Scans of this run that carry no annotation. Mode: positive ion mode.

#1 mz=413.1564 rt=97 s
tall (> 20 %): 57.026, 77.028, 82.947, 94.057, 103.044, 125.047, 130.049, 143.044, 145.069, 158.073, 164.980, 178.070, 187.014, 196.062, 227.081, 233.044. medium (5–20 %): 56.931, 69.066, 108.956, 132.031, 153.036, 160.085, 183.218.

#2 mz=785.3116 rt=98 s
tall (> 20 %): 134.033, 147.040, 259.091, 383.146. medium (5–20 %): 59.047, 125.057, 135.038, 148.043, 258.087, 260.093, 271.085, 384.144. short (≤ 5 %): 95.008, 126.061, 149.044, 162.043, 272.129, 367.116, 409.162, 507.199.

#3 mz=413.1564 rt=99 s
tall (> 20 %): 57.036, 65.039, 68.941, 84.961, 91.052, 119.013, 120.079, 123.099, 128.066, 150.968, 156.080, 165.076, 165.092, 166.062, 259.077, 285.124. medium (5–20 %): 104.047, 171.009, 226.167.

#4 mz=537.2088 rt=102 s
tall (> 20 %): 59.048, 65.035, 83.046, 99.057, 124.966, 125.058, 128.058, 134.040, 143.011, 147.041, 199.067, 211.065, 224.100, 313.066, 324.114. medium (5–20 %): 146.091, 168.017, 170.067, 170.093, 185.089, 249.096, 287.026, 309.096, 478.179. short (≤ 5 %): 244.019.

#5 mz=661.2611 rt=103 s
tall (> 20 %): 134.031, 147.042, 148.046, 202.093, 217.046, 243.097, 259.096, 325.103, 383.141. medium (5–20 %): 85.026, 119.006, 125.062, 137.078, 159.038, 160.047, 162.088, 164.043, 187.066, 188.042, 188.080, 190.057, 191.071, 201.085, 230.087, 231.051, 243.059, 244.095, 257.099, 258.074, 269.077, 271.097, 326.109, 355.143, 382.142, 384.155, 477.109.

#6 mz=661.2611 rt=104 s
tall (> 20 %): 99.039, 125.057, 134.032, 148.050, 201.087, 202.096, 203.057, 217.045, 230.087, 259.094, 325.103, 327.103, 383.138, 384.146. medium (5–20 %): 94.063, 107.074, 147.046, 149.047, 150.047, 160.048, 188.079, 199.067, 203.091, 229.093, 235.114, 239.094, 243.088, 244.089, 246.184, 257.076, 268.071, 323.174, 326.102, 339.117, 353.099, 382.134.

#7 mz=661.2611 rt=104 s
tall (> 20 %): 134.031, 147.040, 202.092, 217.047, 259.087, 325.102, 326.134, 383.145. medium (5–20 %): 93.069, 119.009, 121.060, 122.027, 125.062, 158.032, 159.040, 162.122, 192.136, 201.092, 213.051, 226.164, 244.063, 254.090, 256.102, 275.078, 284.103, 326.113, 337.107, 337.127, 339.123, 355.152, 367.115, 369.152, 382.137, 384.155, 489.183, 644.320.

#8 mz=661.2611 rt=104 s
tall (> 20 %): 134.036, 147.043, 148.046, 165.047, 187.071, 188.081, 202.092, 215.066, 217.042, 229.084, 259.089, 271.145, 311.118, 325.101, 326.100, 383.144, 384.149. medium (5–20 %): 119.009, 132.054, 146.116, 162.061, 179.112, 190.061, 201.085, 203.092, 218.045, 229.115, 232.050, 271.091, 300.084, 319.134, 327.091, 353.096, 380.142, 382.132, 507.203.

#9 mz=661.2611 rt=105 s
tall (> 20 %): 119.011, 120.055, 134.032, 147.042, 148.046, 164.044, 190.054, 201.059, 201.085, 217.044, 259.088, 269.078, 270.989, 271.091, 325.099, 356.161, 382.135, 383.145, 384.144. medium (5–20 %): 57.033, 92.018, 125.053, 137.057, 139.953, 144.072, 171.106, 173.050, 178.048, 200.081, 231.087, 256.098, 298.104, 315.150, 355.147, 449.144, 501.163.

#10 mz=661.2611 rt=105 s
tall (> 20 %): 134.034, 147.042, 164.045, 202.095, 217.042, 259.092, 325.106, 383.144, 384.142. medium (5–20 %): 125.058, 145.061, 148.045, 149.052, 165.054, 181.138, 188.091, 189.081, 201.041, 201.081, 201.095, 227.104, 229.042, 229.077, 253.113, 254.087, 271.103, 272.093, 312.136, 314.129, 326.101, 337.143, 352.128, 354.141, 355.134, 382.129, 385.147.

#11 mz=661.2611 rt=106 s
tall (> 20 %): 119.006, 134.031, 147.038, 164.048, 203.058, 212.072, 217.041, 244.106, 259.088, 268.063, 271.091, 287.119, 289.097, 298.143, 310.075, 325.100, 326.095, 355.164, 356.149, 382.139, 383.151, 384.152. medium (5–20 %): 121.028, 139.025, 162.081, 180.121, 187.070, 243.059, 260.101, 284.111, 299.081, 311.087, 353.088, 384.190, 411.175, 503.176.

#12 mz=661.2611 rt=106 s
tall (> 20 %): 125.059, 134.029, 147.040, 158.033, 191.108, 202.092, 215.100, 217.047, 230.087, 259.094, 272.092, 325.103, 355.144, 382.135, 383.145. medium (5–20 %): 121.023, 122.062, 135.035, 148.046, 169.066, 175.071, 219.114, 227.063, 228.120, 229.048, 229.090, 271.084, 283.136, 297.107, 326.138, 353.096, 353.129, 384.150, 407.132, 419.858, 509.192.

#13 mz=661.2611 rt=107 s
tall (> 20 %): 117.088, 125.081, 134.056, 134.078, 147.065, 164.072, 201.122, 258.129, 259.137, 297.160, 325.162, 383.211, 385.217. medium (5–20 %): 135.060, 138.076, 148.096, 151.070, 188.103, 202.126, 217.088, 256.172, 260.141, 267.088, 268.140, 269.121, 291.204, 327.129, 353.158, 365.190, 367.167, 381.181, 383.258, 384.218, 384.242, 423.264, 458.258.

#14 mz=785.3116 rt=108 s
tall (> 20 %): 382.202, 383.211, 384.212. medium (5–20 %): 86.110, 134.055, 147.064, 148.073, 164.069, 201.121, 202.127, 202.137, 217.083, 259.134, 260.134, 325.158, 326.158, 507.286. short (≤ 5 %): 147.080, 158.061, 164.103, 184.102, 190.096, 230.130, 231.132, 243.138, 258.129, 297.155, 299.164, 339.180, 355.218, 367.196, 385.208, 421.225, 479.287, 508.291, 556.959.

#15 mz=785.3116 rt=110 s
tall (> 20 %): 134.033, 147.039, 217.048, 259.091, 325.103, 382.139, 383.146, 384.144. medium (5–20 %): 86.093, 123.040, 124.996, 126.059, 164.042, 184.075, 202.096, 258.085, 260.091, 355.143, 385.148, 507.187, 508.203. short (≤ 5 %): 60.079, 135.034, 148.051, 229.078, 243.101, 272.101, 297.102, 297.117, 326.108, 353.086, 384.205, 450.182, 475.121, 479.203, 507.226.

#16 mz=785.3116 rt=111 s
tall (> 20 %): 259.090, 382.135, 383.144. medium (5–20 %): 125.002, 147.042, 148.046, 164.045, 184.068, 201.088, 202.096, 217.045, 229.082, 243.097, 258.083, 271.086, 325.101, 384.150, 385.147, 507.191. short (≤ 5 %): 60.080, 86.093, 109.066, 125.061, 134.032, 135.030, 171.046, 181.015, 201.060, 243.058, 257.070, 326.104, 327.139, 339.118, 409.178, 479.205, 491.282.

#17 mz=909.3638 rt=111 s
tall (> 20 %): 382.138, 383.145, 384.147, 507.193. medium (5–20 %): 134.032, 147.042, 148.046, 217.043, 258.081, 259.090, 325.100, 385.147, 508.200, 631.251. short (≤ 5 %): 125.058, 164.040, 202.099, 215.100, 260.097, 269.083, 271.091, 326.103, 354.134, 409.149, 479.194, 509.184, 632.247, 879.355.

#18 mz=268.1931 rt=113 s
tall (> 20 %): 66.046, 77.040, 80.049, 91.055, 118.064, 128.060, 166.063, 167.072, 168.077. medium (5–20 %): 50.017, 51.023, 65.037, 89.038, 91.040, 92.059, 104.048, 105.068, 106.063, 107.062, 116.059, 117.055, 119.067, 127.051, 129.065, 130.075, 131.068, 139.050, 140.068, 141.074, 143.070, 154.064, 155.073, 169.080, 181.086, 182.091, 229.002.

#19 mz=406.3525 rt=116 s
tall (> 20 %): 57.064, 70.057. medium (5–20 %): 55.048, 56.042, 58.058, 59.033, 71.054, 72.074, 86.048, 88.065, 112.101, 131.055, 153.124. short (≤ 5 %): 60.038, 82.054, 84.073, 88.962, 98.084, 167.039, 189.035, 330.149.

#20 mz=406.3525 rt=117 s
tall (> 20 %): 57.064, 70.058. medium (5–20 %): 56.043, 58.060, 58.066, 67.050, 72.037, 72.072, 86.088, 88.065, 89.047, 102.080, 154.046, 326.164. short (≤ 5 %): 59.031, 68.039, 69.060, 71.060, 84.074, 110.053, 159.074, 299.052, 307.320.

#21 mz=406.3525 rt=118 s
tall (> 20 %): 57.064, 58.058, 70.057, 88.065. medium (5–20 %): 55.050, 60.037, 68.040, 102.079, 144.060, 262.813, 394.235. short (≤ 5 %): 72.073, 84.074, 89.074, 113.103.

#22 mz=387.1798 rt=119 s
tall (> 20 %): 77.030, 79.046, 105.059. medium (5–20 %): 88.011, 91.043, 103.043, 106.062. short (≤ 5 %): 53.032, 65.030, 78.032, 80.047.

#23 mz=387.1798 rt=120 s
tall (> 20 %): 77.030, 79.045, 105.058. medium (5–20 %): 78.033, 103.042, 106.059. short (≤ 5 %): 51.017, 80.047, 88.010, 91.044.

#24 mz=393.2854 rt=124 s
tall (> 20 %): 57.063. medium (5–20 %): 58.067, 108.031, 124.071. short (≤ 5 %): 80.041, 125.058, 126.040, 137.064, 220.100, 245.106.

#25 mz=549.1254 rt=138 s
tall (> 20 %): 55.047, 57.023, 57.063, 58.989, 70.055, 71.054, 71.077, 83.040, 109.085, 124.059, 162.055, 170.064, 174.107, 184.097, 201.050, 207.069, 282.254, 339.107. medium (5–20 %): 59.042, 77.032, 81.059, 110.953, 117.058, 130.048, 151.017, 157.086, 172.089, 220.152, 224.042, 224.105, 237.115, 491.236. short (≤ 5 %): 210.994, 491.205.

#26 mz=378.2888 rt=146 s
tall (> 20 %): 93.055, 107.060, 167.071, 168.080, 184.099. medium (5–20 %): 55.055, 65.037, 66.046, 92.049, 108.065, 119.058, 135.077, 142.074, 166.061, 169.081, 183.091, 185.099, 195.090. short (≤ 5 %): 53.038, 77.035, 81.055, 83.086, 90.036, 91.054, 104.058, 109.072, 118.047, 120.064, 121.075, 131.061, 134.068, 141.070, 144.078, 144.089.

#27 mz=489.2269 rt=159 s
tall (> 20 %): 105.069. medium (5–20 %): 77.038, 79.053, 91.054, 103.055, 106.073, 119.047. short (≤ 5 %): 80.056.

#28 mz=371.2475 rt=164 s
tall (> 20 %): 339.184, 340.187. medium (5–20 %): 157.088, 158.094, 182.095, 184.109, 325.166. short (≤ 5 %): 115.053, 156.077, 168.078, 309.133, 324.157, 326.169, 341.192, 355.213.

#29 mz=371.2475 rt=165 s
tall (> 20 %): 157.091, 182.093, 184.109, 339.183, 340.185. medium (5–20 %): 92.046, 158.090, 167.068, 181.081, 198.122, 323.268, 325.168, 326.175. short (≤ 5 %): 91.052, 92.057, 115.053, 143.079, 156.085, 159.094, 166.069, 168.092, 170.094, 186.031, 196.108, 260.135, 299.147, 310.146, 311.140, 324.182, 327.171, 338.168, 342.192, 355.212.

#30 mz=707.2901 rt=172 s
tall (> 20 %): 83.047, 181.025, 707.296. medium (5–20 %): 57.072, 58.994, 71.046, 98.985, 101.041, 117.066, 129.076, 136.998, 147.113, 148.117, 151.014, 152.018, 161.139, 182.032, 212.234, 240.981, 244.169, 257.040, 331.116, 362.139, 365.089, 369.206, 439.162, 455.138, 691.231. short (≤ 5 %): 81.068, 85.051, 227.192, 235.045, 345.000, 361.151, 379.165, 408.151.

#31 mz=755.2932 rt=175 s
tall (> 20 %): 57.070, 83.048, 205.006. medium (5–20 %): 58.995, 71.049, 85.025, 95.047, 125.145, 147.079, 147.110, 157.003, 186.995, 257.041, 261.070, 439.160. short (≤ 5 %): 55.056, 57.031, 85.101, 101.039, 101.059, 105.064, 123.041, 125.071, 128.975, 133.096, 145.069, 175.052, 187.105, 206.014, 207.003, 209.033, 223.114, 243.054, 313.092, 339.110, 587.259.

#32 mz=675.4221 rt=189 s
tall (> 20 %): 55.051, 57.031, 66.009, 73.025, 112.045, 119.085, 134.073, 174.126. medium (5–20 %): 85.028, 86.030, 87.042, 92.056, 107.081, 108.087, 135.078, 136.076, 161.102, 219.165, 390.198, 396.682, 541.338.

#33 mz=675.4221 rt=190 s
tall (> 20 %): 55.050, 69.034, 83.049, 118.064, 119.082, 135.077. medium (5–20 %): 57.032, 95.008, 120.084, 129.050, 158.093, 198.116, 225.138, 420.171, 675.423. short (≤ 5 %): 257.116.

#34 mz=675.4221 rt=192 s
tall (> 20 %): 73.028, 83.046, 105.068, 122.072, 129.049, 174.127, 239.161, 366.764. medium (5–20 %): 119.084, 127.035, 210.118, 312.302, 442.436, 508.318. short (≤ 5 %): 544.389.

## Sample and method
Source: Antarctic bacteria
Instrument: Agilent QTOF
Study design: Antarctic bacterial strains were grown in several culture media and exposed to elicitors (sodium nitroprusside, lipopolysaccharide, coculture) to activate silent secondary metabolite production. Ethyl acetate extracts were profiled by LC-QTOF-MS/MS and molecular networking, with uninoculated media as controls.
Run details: medium: M2; treatment: sodium nitroprusside (SNP)
Data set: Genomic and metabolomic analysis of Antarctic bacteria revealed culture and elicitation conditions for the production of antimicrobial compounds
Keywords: Metabolome, Antarctic, Bacteria
